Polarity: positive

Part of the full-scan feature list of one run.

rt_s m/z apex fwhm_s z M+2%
875 188.979 5.1e0 4 - -
875 141.990 3.3e1 4 - -
875 142.990 3.0e1 12 - -
875 223.991 2.6e1 12 - -
875 286.911 1.0e1 8 - -
875 562.536 1.0e1 5 - -
876 565.553 9.1e0 5 - -
876 495.485 8.4e0 4 - -
876 125.983 7.1e0 3 - -
876 290.613 6.1e0 4 - -
877 115.965 2.1e1 5 - -
877 524.524 1.0e1 4 - -
877 602.564 1.5e1 3 - -
877 645.637 1.0e1 3 - -
878 270.096 2.4e1 3 - -
878 494.476 1.6e1 5 - -
878 678.712 9.1e0 4 - -
878 302.976 8.1e0 4 - -
878 685.148 7.1e0 5 - -
878 149.026 6.1e0 3 - -
878 516.493 6.1e0 4 - -
878 161.971 5.8e0 8 - -
878 637.641 5.1e0 4 - -
878 256.273 3.3e1 5 - -
878 182.186 8.8e0 3 - -
878 597.601 6.6e0 4 - -
879 544.478 1.0e1 5 - -
879 624.660 8.1e0 5 - -
879 684.657 8.1e0 5 - -
879 518.479 1.7e1 4 - -
880 526.421 9.1e0 4 - -
880 654.337 2.9e1 4 - -
880 101.007 1.2e1 5 - -
881 311.264 3.4e1 6 - -
881 632.606 1.1e1 4 - -
881 505.250 3.5e1 5 - -
881 101.071 2.9e1 16 - -
881 286.917 1.6e1 6 - -
881 117.958 9.1e0 6 - -
881 453.807 8.1e0 7 - -
